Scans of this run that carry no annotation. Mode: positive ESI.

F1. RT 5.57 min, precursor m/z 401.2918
85.0157 43, 98.9779 39, 135.1184 53, 136.0179 66, 136.9258 34, 147.0573 43, 147.1172 39, 149.9868 48, 161.1297 48, 175.0919 36, 177.0105 53, 190.8555 34, 205.1456 87, 219.0789 46, 269.9365 50, 277.1821 34, 292.1393 36, 298.6940 45, 302.2563 39, 308.1678 46, 312.8724 45, 321.1691 41, 340.0381 36, 341.1732 43, 344.1172 45, 357.2249 52, 358.1481 37, 358.7578 50, 363.1253 50, 366.3038 80, 384.3050 34, 391.2390 41, 396.9691 46, 399.1968 41, 399.3154 105, 401.2905 999

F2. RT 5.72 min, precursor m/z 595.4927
306.2322 119, 306.7338 37, 309.2405 999, 310.2434 187, 311.2468 22, 449.3582 116, 449.8604 77, 450.3579 25

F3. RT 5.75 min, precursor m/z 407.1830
80.9487 38, 136.1201 48, 147.1143 48, 161.1342 40, 171.0207 63, 178.0224 46, 209.0967 59, 236.1502 50, 241.0880 48, 255.1786 46, 262.0853 48, 263.1221 48, 267.9871 40, 269.1971 75, 285.1657 38, 289.2220 44, 291.1603 48, 295.2020 50, 295.2728 67, 314.0516 46, 327.2472 40, 329.0687 42, 337.6751 75, 339.2328 86, 340.1114 63, 345.3163 34, 349.2155 40, 355.1341 42, 371.2097 38, 387.2059 38, 388.3001 42, 389.3682 67, 398.7129 67, 405.2711 50, 405.3069 52, 407.1859 999

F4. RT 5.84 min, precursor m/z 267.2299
81.0665 38, 83.0884 130, 93.0696 38, 95.0893 55, 113.0978 83, 121.0994 108, 123.0842 68, 123.1164 64, 132.0371 68, 134.9972 55, 140.9950 47, 144.0485 81, 154.9415 94, 163.1471 79, 172.9529 38, 175.0387 53, 176.0539 81, 191.1810 57, 205.1866 45, 207.1374 40, 212.1424 49, 212.2379 38, 221.0177 42, 224.1600 85, 226.8710 45, 226.9950 40, 243.2806 55, 249.2020 74, 249.2258 45, 250.0478 51, 254.0955 60, 254.1524 70, 262.9117 68, 263.0788 49, 265.1604 60, 267.2308 999

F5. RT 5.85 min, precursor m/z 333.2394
95.0881 64, 135.0685 61, 149.0397 45, 149.0598 203, 150.0631 57, 151.0275 40, 151.1015 66, 167.0495 97, 167.0953 42, 195.0086 57, 195.1181 61, 217.0887 83, 229.2117 40, 231.0123 40, 239.2430 76, 246.9908 92, 265.1328 66, 268.1523 45, 271.0668 52, 308.8974 42, 315.0877 61, 315.2379 40, 318.0426 64, 323.1545 50, 329.1120 42, 331.0877 47, 331.1855 50, 331.2143 52, 331.3388 172, 333.2430 999

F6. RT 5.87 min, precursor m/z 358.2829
81.0723 372, 83.0860 255, 85.0642 304, 95.0726 255, 95.0853 353, 109.1049 470, 135.1193 539, 147.1206 539, 148.1204 264, 150.1419 264, 154.0931 274, 161.1312 999, 163.0737 274, 175.1514 617, 195.1409 304, 201.1659 274, 205.1186 274, 208.1443 382, 213.1134 274, 215.0031 304, 225.1649 333, 231.0929 255, 235.1757 500, 247.1661 323, 247.1896 411, 247.9367 313, 267.1646 313, 269.2507 480, 275.1957 382, 290.2248 304, 306.9893 294, 312.2945 284, 320.2974 353, 321.2532 421, 324.3060 392, 341.2595 274

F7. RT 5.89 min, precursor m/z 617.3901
185.9509 225, 212.9128 228, 243.9422 284, 244.9268 125, 245.9380 612, 246.9214 209, 247.9345 209, 248.9268 178, 248.9787 240, 249.1643 119, 254.9266 106, 268.9263 112, 271.9329 103, 272.9413 115, 277.0948 144, 287.9482 200, 289.9325 125, 290.9287 297, 291.9393 212, 309.9465 119, 313.2740 297, 331.9514 281, 332.9397 106, 332.9940 128, 349.9681 134, 391.9725 137, 393.9259 159, 393.9746 225, 411.9846 178, 413.9767 375, 475.9945 240, 525.3373 119, 532.2963 212, 540.0076 543, 558.0239 206, 617.3900 999

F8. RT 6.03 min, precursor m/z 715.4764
329.2087 28, 349.2355 165, 350.2409 34, 389.2310 999, 390.2336 249, 391.2367 23

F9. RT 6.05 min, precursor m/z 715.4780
329.2100 45, 349.2338 170, 350.2395 37, 389.1638 21, 389.2309 999, 390.2331 247, 391.2371 29

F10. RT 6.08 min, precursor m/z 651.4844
321.2417 29, 325.2347 363, 326.2419 78, 327.2309 25, 337.1073 25, 349.1727 28, 349.2364 999, 350.2417 216, 351.2390 32

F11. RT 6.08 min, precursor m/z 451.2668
81.0740 21, 105.0694 21, 116.9941 24, 132.0909 21, 154.9418 21, 172.9541 21, 173.0255 38, 191.1472 20, 216.0615 95, 278.2870 42, 282.2801 126, 305.2734 23, 313.1472 20, 313.2145 26, 313.2743 999, 314.2777 60, 353.6924 20, 356.7187 21, 376.2569 21, 388.2326 23, 391.2435 38, 393.2428 76, 436.2849 145, 451.2718 166

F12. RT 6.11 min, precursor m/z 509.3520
120.0270 24, 177.0085 21, 192.1102 86, 201.1127 23, 234.1208 24, 256.1335 40, 265.1470 23, 307.1563 64, 346.2279 999, 346.7290 467, 347.2315 119, 347.7328 27, 348.2242 35, 365.2001 47, 425.2239 59, 509.3481 55

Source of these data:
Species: Homo sapiens
Acquired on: impact
Preparation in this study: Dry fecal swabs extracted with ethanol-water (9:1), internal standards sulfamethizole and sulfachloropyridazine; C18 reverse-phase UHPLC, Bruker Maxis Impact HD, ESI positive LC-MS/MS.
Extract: ethanol-water (9:1)
Time: day 24
Method: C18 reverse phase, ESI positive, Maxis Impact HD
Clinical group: healthy
Material: feces
Study: Malawi Legume Study
